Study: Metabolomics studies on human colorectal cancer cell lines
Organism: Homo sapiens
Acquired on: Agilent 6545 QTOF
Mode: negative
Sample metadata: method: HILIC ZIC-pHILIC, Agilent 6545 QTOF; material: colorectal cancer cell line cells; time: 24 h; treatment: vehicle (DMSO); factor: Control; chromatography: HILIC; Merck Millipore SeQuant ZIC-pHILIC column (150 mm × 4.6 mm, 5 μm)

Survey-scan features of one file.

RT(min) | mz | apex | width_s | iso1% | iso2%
3.60 | 235.188 | 1.3e4 | 18 | - | -
3.60 | 271.138 | 1.3e4 | 18 | 21 | -
3.60 | 220.146 | 1.1e4 | 18 | - | -
3.61 | 763.560 | 1.1e5 | 62 | - | -
3.61 | 293.196 | 1.1e5 | 20 | 19 | -
3.61 | 309.190 | 2.6e4 | 22 | - | -
3.61 | 271.118 | 2.5e4 | 20 | - | -
3.62 | 293.175 | 2.1e5 | 19 | 18 | -
3.62 | 221.154 | 2.4e4 | 32 | - | -
3.62 | 221.172 | 1.2e4 | 28 | - | -
3.63 | 309.170 | 5.6e4 | 20 | - | -
3.64 | 236.105 | 1.5e4 | 19 | - | -
3.65 | 241.144 | 1.3e4 | 16 | - | -
3.69 | 269.138 | 2.5e4 | 22 | 18 | -
3.71 | 269.158 | 1.3e4 | 20 | - | -
3.74 | 834.568 | 1.6e4 | 24 | - | -
3.81 | 230.986 | 1.2e4 | 155 | - | -
3.83 | 157.123 | 1.9e4 | 18 | 15 | -
3.92 | 313.165 | 2.4e4 | 23 | 21 | 12
3.97 | 417.095 | 1.9e4 | 22 | - | -
4.11 | 242.176 | 7.0e4 | 22 | 16 | -
4.14 | 242.194 | 3.3e4 | 22 | 16 | -
4.34 | 228.160 | 1.3e4 | 13 | 20 | -
4.39 | 297.170 | 8.9e5 | 9 | 12 | 2
4.39 | 235.170 | 7.8e4 | 12 | 17 | -
4.39 | 235.189 | 3.9e4 | 11 | 18 | -
4.39 | 240.100 | 1.7e4 | 11 | - | -
4.40 | 297.190 | 3.5e5 | 12 | 16 | 2
4.40 | 341.159 | 2.0e5 | 12 | 19 | 4
4.40 | 341.180 | 1.0e5 | 12 | 19 | 4
4.44 | 239.139 | 1.3e4 | 80 | - | -
4.52 | 214.144 | 3.5e4 | 5 | 14 | -
4.52 | 417.096 | 2.1e4 | 11 | - | -
4.52 | 214.162 | 1.6e4 | 5 | 17 | -
4.53 | 237.124 | 9.9e4 | 5 | 15 | -
4.54 | 237.143 | 4.9e4 | 5 | - | -
4.55 | 211.098 | 2.8e4 | 5 | 16 | -
4.55 | 211.115 | 1.3e4 | 6 | - | -
4.72 | 417.096 | 1.5e4 | 10 | - | -
4.73 | 120.901 | 4.1e4 | 111 | - | -
4.78 | 120.914 | 2.1e4 | 108 | - | -
4.80 | 118.918 | 6.2e4 | 108 | - | -
4.81 | 116.907 | 1.2e5 | 109 | 1 | 99
4.82 | 116.921 | 6.1e4 | 108 | - | -
5.21 | 119.036 | 1.8e5 | 787 | - | -
5.23 | 119.050 | 9.1e4 | 801 | - | -
5.55 | 120.040 | 1.3e4 | 751 | - | -
6.01 | 252.015 | 1.6e4 | 71 | - | -
6.08 | 417.096 | 1.9e4 | 28 | - | -
6.37 | 435.084 | 2.0e4 | 99 | - | -
6.44 | 249.992 | 1.6e5 | 7 | - | -
6.46 | 417.096 | 2.0e4 | 23 | - | -
6.48 | 435.105 | 1.1e4 | 11 | - | -
6.74 | 283.264 | 1.3e4 | 55 | - | -
6.76 | 996.011 | 4.4e4 | 72 | 25 | -
6.80 | 135.971 | 1.3e4 | 43 | - | -
6.89 | 248.974 | 1.2e7 | 653 | 3 | -
7.09 | 325.184 | 1.5e4 | 72 | 22 | -
7.10 | 471.941 | 1.4e4 | 41 | - | -
7.11 | 352.076 | 1.5e4 | 78 | - | -
7.12 | 981.995 | 8.6e5 | 706 | - | -
7.12 | 417.095 | 2.3e4 | 20 | - | -
7.12 | 311.168 | 1.6e4 | 71 | 23 | -
7.15 | 249.994 | 1.8e5 | 249 | - | -
7.15 | 1169.975 | 6.9e4 | 70 | 22 | 4
7.15 | 337.926 | 4.9e4 | 14 | - | -
7.16 | 337.905 | 1.0e5 | 14 | 4 | 47
7.17 | 560.874 | 5.4e4 | 15 | 5 | 43
7.17 | 339.924 | 2.3e4 | 14 | - | -
7.19 | 353.050 | 1.8e5 | 5 | 22 | 6
7.19 | 237.124 | 1.7e5 | 4 | 14 | -
7.19 | 297.170 | 1.5e5 | 3 | 16 | 3
7.19 | 353.071 | 9.7e4 | 5 | 22 | -
7.19 | 237.143 | 8.8e4 | 4 | 14 | -
7.19 | 297.191 | 7.6e4 | 3 | 19 | -
7.19 | 341.159 | 5.2e4 | 3 | 19 | 5
7.19 | 341.180 | 2.5e4 | 3 | 23 | -
7.19 | 371.059 | 1.9e4 | 5 | 22 | -
7.19 | 235.169 | 1.9e4 | 3 | 16 | -
7.20 | 190.054 | 6.4e4 | 4 | 9 | -
7.20 | 121.029 | 4.1e4 | 4 | - | -
7.20 | 99.009 | 3.4e4 | 3 | 8 | -
7.20 | 190.072 | 3.2e4 | 3 | - | -
7.20 | 121.041 | 3.1e4 | 4 | - | -
7.20 | 134.047 | 3.0e4 | 4 | - | -
7.20 | 186.113 | 2.9e4 | 4 | 12 | -
7.20 | 61.998 | 1.8e4 | 8 | - | -
7.20 | 99.020 | 1.7e4 | 3 | - | -
7.20 | 134.062 | 1.4e4 | 4 | - | -
7.20 | 495.210 | 1.3e4 | 5 | 33 | -
7.20 | 245.103 | 1.2e4 | 4 | - | -
7.21 | 176.038 | 9.8e4 | 4 | 8 | -
7.21 | 176.054 | 4.8e4 | 4 | 8 | 41
7.21 | 186.130 | 1.4e4 | 4 | - | -
7.51 | 417.095 | 1.7e4 | 5 | - | -
7.60 | 417.095 | 1.8e4 | 9 | - | -
7.73 | 191.082 | 2.0e4 | 28 | - | -
7.74 | 133.991 | 1.7e4 | 20 | - | -
7.77 | 435.106 | 1.2e4 | 38 | - | -
7.90 | 168.066 | 1.2e4 | 20 | - | -
7.92 | 252.015 | 1.5e4 | 210 | - | -
8.36 | 417.096 | 1.9e4 | 7 | - | -
8.54 | 417.096 | 1.9e4 | 18 | - | -
8.63 | 435.105 | 1.4e4 | 11 | - | -
8.70 | 249.994 | 1.1e5 | 272 | - | -
8.83 | 435.084 | 2.7e4 | 212 | 26 | -
8.95 | 435.105 | 1.4e4 | 11 | - | -
9.06 | 417.096 | 1.9e4 | 17 | - | -
9.19 | 435.106 | 1.3e4 | 8 | - | -
9.32 | 417.096 | 1.8e4 | 9 | - | -
9.34 | 61.998 | 3.2e4 | 46 | - | -
9.36 | 321.080 | 1.2e4 | 32 | - | -
9.38 | 438.240 | 1.1e4 | 9 | 22 | -
9.40 | 218.103 | 8.2e5 | 22 | - | -
9.40 | 218.120 | 3.2e5 | 30 | - | -
9.41 | 322.098 | 2.4e4 | 33 | - | -
9.41 | 445.201 | 1.9e4 | 21 | - | -
9.42 | 437.213 | 1.1e5 | 23 | 21 | 4
9.42 | 437.237 | 5.4e4 | 23 | - | -
9.42 | 322.077 | 4.5e4 | 34 | 19 | -
9.42 | 281.119 | 2.7e4 | 32 | 13 | -
9.42 | 146.096 | 1.2e4 | 29 | - | -
9.43 | 281.099 | 5.2e4 | 34 | - | -
9.43 | 219.125 | 3.3e4 | 30 | 17 | -
9.43 | 146.082 | 2.6e4 | 30 | - | -
9.43 | 88.040 | 1.8e4 | 34 | - | -
9.45 | 61.989 | 5.9e4 | 46 | - | -
9.46 | 219.107 | 6.5e4 | 31 | - | -
9.47 | 128.021 | 2.2e4 | 205 | - | -
9.47 | 211.097 | 1.4e4 | 25 | - | -
9.49 | 400.055 | 1.4e4 | 35 | - | -
9.50 | 417.096 | 1.9e4 | 43 | - | -
9.54 | 86.000 | 1.9e4 | 566 | - | -
9.66 | 164.002 | 1.2e4 | 29 | - | -
9.73 | 82.954 | 1.7e4 | 24 | - | -
9.94 | 435.106 | 1.2e4 | 53 | - | -
9.99 | 166.018 | 1.2e4 | 28 | - | -
10.17 | 181.066 | 1.5e4 | 26 | - | -
10.18 | 181.050 | 3.2e4 | 25 | 13 | -
10.80 | 160.061 | 4.9e4 | 25 | - | -
10.81 | 160.077 | 2.4e4 | 25 | 10 | -
10.97 | 89.024 | 5.2e4 | 27 | - | -
11.01 | 147.045 | 1.4e4 | 23 | - | -
11.02 | 164.087 | 1.6e5 | 22 | 10 | -
11.02 | 351.154 | 1.3e4 | 25 | - | -
11.04 | 164.072 | 3.1e5 | 24 | 10 | 2
11.04 | 89.036 | 2.6e4 | 26 | 6 | -
11.07 | 351.132 | 2.7e4 | 24 | - | -
11.08 | 338.037 | 1.4e4 | 29 | 23 | -
11.09 | 187.042 | 3.8e4 | 18 | - | -
11.09 | 187.058 | 2.0e4 | 18 | - | -
11.16 | 417.096 | 1.7e4 | 49 | 26 | -
11.82 | 131.091 | 1.8e4 | 22 | 10 | -
11.84 | 136.107 | 3.1e4 | 22 | - | -
11.86 | 130.087 | 2.6e5 | 22 | - | -
11.86 | 130.100 | 1.3e5 | 22 | 7 | -
11.87 | 279.059 | 1.7e4 | 19 | - | -
11.89 | 111.032 | 1.4e4 | 23 | - | -
11.90 | 128.035 | 9.7e5 | 18 | 5 | 1
11.90 | 128.049 | 3.8e5 | 23 | 6 | -
11.90 | 136.122 | 1.6e4 | 23 | - | -
11.91 | 111.020 | 2.8e4 | 24 | - | -
11.95 | 155.010 | 2.9e4 | 24 | - | -
11.98 | 155.024 | 1.4e4 | 26 | - | -
12.04 | 302.000 | 2.5e4 | 26 | 19 | 11
12.11 | 302.020 | 1.2e4 | 26 | 19 | -
12.20 | 126.905 | 2.1e4 | 204 | - | -
12.33 | 187.072 | 2.0e4 | 20 | - | -
12.43 | 417.096 | 1.7e4 | 34 | - | -
12.48 | 130.087 | 2.6e5 | 22 | 7 | 1
12.48 | 130.100 | 1.3e5 | 22 | - | -
12.51 | 74.025 | 3.2e4 | 22 | - | -
12.52 | 98.025 | 2.2e4 | 21 | 6 | -
12.55 | 146.061 | 2.3e5 | 22 | 7 | -
12.56 | 146.046 | 4.4e5 | 23 | 6 | -
12.57 | 116.035 | 3.6e4 | 22 | 6 | -
12.57 | 116.048 | 1.8e4 | 22 | 8 | -
12.58 | 84.046 | 1.5e4 | 20 | - | -
12.58 | 74.035 | 1.4e4 | 22 | - | -
12.59 | 320.011 | 1.1e4 | 26 | 19 | -
12.72 | 128.021 | 1.2e4 | 162 | - | -
12.83 | 417.096 | 1.5e4 | 19 | - | -
12.87 | 148.044 | 1.1e5 | 22 | 8 | -
12.87 | 322.009 | 1.9e4 | 23 | - | -
12.87 | 319.076 | 1.3e4 | 17 | - | -
12.92 | 148.059 | 5.4e4 | 22 | 8 | 6
12.99 | 203.082 | 7.5e4 | 24 | 14 | -
12.99 | 203.100 | 3.7e4 | 25 | 13 | -
12.99 | 127.076 | 2.0e4 | 20 | - | -
13.00 | 171.066 | 1.2e5 | 19 | 10 | 2
13.03 | 171.081 | 5.7e4 | 20 | 10 | 2
13.12 | 157.025 | 1.1e4 | 17 | - | -
13.19 | 151.026 | 3.1e4 | 24 | 8 | -
13.22 | 151.041 | 1.7e4 | 23 | - | -
13.58 | 417.096 | 1.4e4 | 17 | - | -
13.98 | 560.899 | 1.2e4 | 13 | - | -
14.00 | 149.045 | 1.1e4 | 20 | 13 | -
14.06 | 116.072 | 1.8e5 | 21 | - | -
14.06 | 116.085 | 9.0e4 | 21 | 8 | -
14.06 | 122.085 | 2.5e4 | 21 | - | -
14.09 | 117.075 | 1.3e4 | 19 | - | -
14.11 | 417.096 | 1.4e4 | 14 | - | -
14.33 | 205.083 | 1.7e4 | 22 | - | -
14.41 | 114.056 | 1.9e5 | 21 | 6 | -
14.41 | 251.101 | 1.3e4 | 21 | - | -
14.42 | 114.070 | 9.2e4 | 20 | 6 | -
14.42 | 417.096 | 1.3e4 | 4 | 25 | -
14.57 | 287.052 | 6.6e4 | 22 | 13 | -
14.57 | 111.020 | 3.6e4 | 22 | 10 | -
14.57 | 111.032 | 1.7e4 | 23 | - | -
14.64 | 135.030 | 2.3e5 | 21 | 5 | -
14.64 | 135.044 | 1.2e5 | 20 | 5 | 2
14.65 | 287.072 | 3.4e4 | 22 | - | -
14.65 | 239.003 | 1.7e4 | 22 | - | -
14.79 | 202.048 | 1.4e4 | 26 | - | -
14.80 | 383.122 | 3.5e4 | 18 | 21 | -
14.80 | 354.053 | 1.9e4 | 25 | - | -
14.83 | 180.067 | 3.1e5 | 22 | 10 | -
14.83 | 180.083 | 1.6e5 | 22 | 10 | -
14.83 | 383.144 | 1.8e4 | 16 | 20 | -
14.86 | 354.031 | 3.8e4 | 24 | 24 | -
14.88 | 245.062 | 8.8e4 | 16 | - | -
14.89 | 245.043 | 1.7e5 | 16 | 7 | -
14.89 | 167.021 | 1.2e5 | 21 | 7 | 1
14.90 | 167.037 | 5.7e4 | 21 | 7 | -
14.91 | 101.024 | 1.1e4 | 20 | - | -
15.24 | 136.937 | 1.6e4 | 33 | - | -
15.25 | 173.957 | 1.5e4 | 34 | - | -
15.28 | 154.947 | 5.0e4 | 36 | - | -
15.28 | 154.962 | 2.6e4 | 36 | - | -
15.31 | 172.958 | 1.3e5 | 38 | - | -
15.31 | 172.973 | 6.2e4 | 37 | - | -
15.33 | 313.931 | 1.2e4 | 29 | - | -
15.36 | 165.040 | 2.1e4 | 18 | - | -
15.36 | 560.900 | 1.4e4 | 26 | - | -
15.39 | 352.097 | 1.2e4 | 5 | - | -
15.56 | 208.950 | 4.6e4 | 41 | - | -
15.56 | 170.833 | 1.5e4 | 36 | - | -
15.57 | 208.934 | 9.8e4 | 41 | - | -
15.57 | 210.931 | 4.0e4 | 41 | - | -
15.57 | 286.912 | 3.5e4 | 45 | - | -
15.57 | 217.029 | 2.5e4 | 17 | - | -
15.58 | 215.032 | 6.6e4 | 17 | - | -
15.58 | 215.049 | 3.5e4 | 17 | - | -
15.59 | 210.949 | 2.1e4 | 41 | 13 | -
15.59 | 172.830 | 1.2e4 | 37 | - | -
15.60 | 286.931 | 1.6e4 | 9 | - | -
15.65 | 308.118 | 1.6e4 | 18 | - | -
15.65 | 382.570 | 1.2e4 | 20 | 12 | -
15.66 | 308.097 | 3.2e4 | 17 | - | -
15.66 | 382.549 | 2.1e4 | 20 | 13 | -
15.67 | 766.106 | 3.8e4 | 18 | - | -
15.67 | 417.095 | 1.5e4 | 32 | - | -
15.70 | 957.966 | 3.7e4 | 30 | - | -
15.70 | 435.083 | 3.3e4 | 24 | - | -
15.70 | 956.971 | 2.3e4 | 30 | - | -
15.70 | 252.034 | 1.2e4 | 22 | - | -
15.71 | 352.076 | 2.5e4 | 55 | - | -
15.71 | 252.014 | 2.3e4 | 23 | - | -
15.74 | 955.969 | 1.1e5 | 30 | - | -
15.76 | 347.059 | 2.9e4 | 18 | - | -
15.77 | 78.919 | 1.8e4 | 24 | - | -
15.78 | 80.917 | 2.6e4 | 21 | - | -
15.78 | 424.033 | 2.1e4 | 15 | - | -
15.79 | 346.054 | 2.3e5 | 18 | - | -
15.79 | 346.076 | 1.2e5 | 18 | - | -
15.83 | 417.094 | 1.5e4 | 11 | - | -
15.83 | 368.041 | 1.3e4 | 22 | - | -
15.83 | 80.928 | 1.1e4 | 23 | - | -
15.86 | 346.892 | 1.3e4 | 30 | - | -
15.87 | 249.027 | 4.4e5 | 80 | - | -
15.88 | 346.870 | 2.5e4 | 37 | - | -
15.90 | 369.041 | 1.7e4 | 20 | - | -
15.93 | 291.065 | 1.9e4 | 18 | 10 | -
15.93 | 348.868 | 1.9e4 | 37 | - | -
15.96 | 223.068 | 1.1e5 | 18 | - | -
15.96 | 225.066 | 4.1e4 | 18 | - | -
15.97 | 217.048 | 1.4e4 | 24 | - | -
16.00 | 288.908 | 1.6e4 | 45 | 19 | -
16.00 | 220.028 | 1.1e4 | 19 | 14 | -
16.01 | 223.086 | 5.6e4 | 18 | - | -
16.01 | 225.083 | 2.1e4 | 18 | - | -
16.03 | 540.078 | 1.8e4 | 11 | - | -
16.04 | 662.101 | 4.2e4 | 18 | 27 | 8
16.04 | 286.931 | 1.6e4 | 25 | - | -
16.06 | 417.094 | 1.5e4 | 22 | - | -
16.09 | 540.052 | 3.4e4 | 20 | - | -
16.11 | 187.091 | 3.8e4 | 23 | - | -
16.11 | 187.108 | 1.9e4 | 22 | - | -
16.16 | 232.924 | 4.6e4 | 72 | - | -
16.16 | 232.943 | 2.3e4 | 66 | - | -
16.23 | 154.962 | 3.6e4 | 16 | - | -
16.24 | 172.958 | 1.7e5 | 16 | - | -
16.24 | 172.973 | 8.2e4 | 16 | - | -
16.24 | 154.947 | 7.1e4 | 16 | - | -
16.24 | 174.956 | 1.3e4 | 16 | - | -
16.25 | 171.006 | 4.7e4 | 18 | - | -
16.25 | 171.021 | 2.3e4 | 18 | - | -
16.25 | 136.937 | 2.2e4 | 17 | - | -
16.25 | 173.957 | 1.7e4 | 15 | - | -
16.25 | 195.051 | 1.2e4 | 34 | - | -
16.25 | 136.951 | 1.1e4 | 16 | - | -
16.28 | 318.095 | 3.1e4 | 18 | 14 | -
16.28 | 337.904 | 2.8e4 | 53 | - | -
16.28 | 318.116 | 1.4e4 | 19 | - | -
16.33 | 292.015 | 4.7e4 | 10 | 15 | -
16.33 | 292.036 | 2.5e4 | 10 | 16 | 10
16.33 | 89.025 | 1.5e4 | 17 | - | -
16.34 | 179.056 | 1.5e4 | 11 | 11 | -
16.36 | 61.989 | 4.0e4 | 23 | - | -
16.36 | 215.032 | 2.4e4 | 16 | 10 | 34
16.36 | 61.999 | 2.1e4 | 23 | - | -
16.36 | 560.897 | 1.6e4 | 16 | - | -
16.37 | 118.051 | 4.3e5 | 17 | - | -
16.37 | 118.064 | 2.3e5 | 16 | - | -
16.37 | 298.115 | 1.4e5 | 13 | 12 | 4
16.37 | 298.134 | 7.7e4 | 3 | 12 | -
16.37 | 74.035 | 1.7e4 | 19 | - | -
16.37 | 218.067 | 1.1e4 | 24 | - | -
16.38 | 74.025 | 3.5e4 | 18 | - | -
16.39 | 339.902 | 1.3e4 | 55 | - | -
16.39 | 215.050 | 1.2e4 | 17 | - | -
16.40 | 337.925 | 1.3e4 | 52 | - | -
16.41 | 562.872 | 1.6e4 | 57 | 8 | -
16.41 | 458.177 | 1.1e4 | 11 | 25 | -
16.43 | 417.095 | 1.4e4 | 8 | - | -
16.43 | 361.006 | 1.2e4 | 19 | - | -
16.45 | 679.104 | 1.2e4 | 18 | - | -
16.47 | 435.082 | 1.2e4 | 20 | 31 | -
16.49 | 188.073 | 5.5e4 | 19 | 10 | -
16.49 | 560.873 | 3.5e4 | 54 | - | -
16.50 | 188.056 | 1.1e5 | 18 | 9 | 2
16.51 | 161.045 | 1.4e4 | 29 | - | -
16.52 | 231.062 | 1.7e4 | 16 | - | -
16.54 | 328.057 | 4.7e4 | 24 | - | -
16.55 | 328.078 | 2.3e4 | 25 | - | -
16.55 | 304.081 | 2.0e4 | 20 | - | -
16.55 | 657.122 | 1.9e4 | 18 | 29 | -
16.55 | 321.087 | 1.2e4 | 22 | - | -
16.56 | 635.141 | 5.4e4 | 16 | - | -
16.56 | 304.060 | 3.9e4 | 20 | - | -
16.56 | 614.162 | 2.5e4 | 14 | 51 | 14
16.58 | 305.043 | 2.6e4 | 18 | - | -
16.58 | 305.062 | 1.8e4 | 18 | - | -
16.59 | 307.098 | 2.4e5 | 21 | - | -
16.59 | 288.065 | 1.9e4 | 21 | - | -
16.59 | 636.143 | 1.6e4 | 16 | 49 | -
16.59 | 254.077 | 1.4e4 | 20 | - | -
16.62 | 306.076 | 4.8e6 | 21 | 12 | 4
16.62 | 613.160 | 9.6e4 | 14 | - | -
16.62 | 272.107 | 4.9e4 | 20 | - | -
16.62 | 228.098 | 1.5e4 | 21 | 15 | -
16.62 | 143.061 | 1.4e4 | 21 | - | -
16.63 | 143.046 | 3.2e4 | 20 | 16 | -
16.64 | 272.088 | 1.0e5 | 21 | 14 | -
16.64 | 260.088 | 1.3e4 | 20 | - | -
16.72 | 162.023 | 2.0e4 | 14 | - | -
16.73 | 88.052 | 2.7e4 | 24 | - | -
16.74 | 88.041 | 5.3e4 | 24 | - | -
16.76 | 298.134 | 1.4e4 | 5 | - | -
16.76 | 366.108 | 1.3e4 | 31 | - | -
16.78 | 367.104 | 5.4e4 | 28 | 15 | -
16.80 | 367.127 | 2.7e4 | 28 | 15 | -
16.84 | 78.970 | 3.6e4 | 19 | - | -
16.85 | 244.058 | 3.9e4 | 18 | - | -
16.85 | 95.977 | 1.7e4 | 28 | - | -
16.85 | 167.036 | 1.3e4 | 15 | - | -
16.86 | 96.970 | 1.2e5 | 19 | - | -
16.86 | 95.962 | 3.1e4 | 20 | - | -
16.87 | 78.960 | 7.0e4 | 19 | - | -
16.87 | 96.982 | 6.3e4 | 20 | - | -
16.89 | 182.058 | 4.5e4 | 19 | - | -
16.89 | 326.109 | 2.7e4 | 26 | - | -
16.89 | 122.985 | 2.1e4 | 19 | - | -
16.89 | 182.074 | 2.0e4 | 20 | - | -
16.89 | 326.129 | 1.5e4 | 9 | - | -
16.90 | 244.078 | 2.0e4 | 17 | - | -
16.99 | 147.049 | 1.1e5 | 26 | - | -
17.00 | 129.038 | 1.2e4 | 24 | - | -
17.03 | 102.069 | 1.4e5 | 24 | - | -
17.03 | 147.064 | 6.3e4 | 26 | 16 | 2
17.04 | 146.046 | 2.8e6 | 26 | - | -
17.04 | 146.075 | 3.7e5 | 15 | - | -
17.04 | 102.056 | 2.6e5 | 26 | 5 | -
17.04 | 128.035 | 1.6e5 | 26 | - | -
17.04 | 128.049 | 8.5e4 | 26 | 7 | -
17.04 | 148.050 | 2.0e4 | 24 | - | -
17.04 | 293.098 | 1.7e4 | 15 | - | -
17.04 | 300.048 | 1.4e4 | 20 | - | -
17.04 | 326.129 | 1.4e4 | 13 | - | -
17.05 | 315.080 | 3.6e4 | 16 | 15 | -
17.07 | 315.100 | 1.9e4 | 16 | 16 | -
17.08 | 249.022 | 4.4e5 | 7 | - | -
17.10 | 168.028 | 1.5e4 | 20 | - | -
17.11 | 337.062 | 1.4e4 | 14 | - | -
17.11 | 359.044 | 1.1e4 | 13 | 15 | -
17.12 | 174.057 | 2.6e4 | 18 | - | -
17.13 | 174.040 | 5.2e4 | 18 | 8 | 2
17.14 | 314.096 | 1.6e4 | 16 | - | -
17.19 | 426.043 | 3.1e4 | 18 | - | -
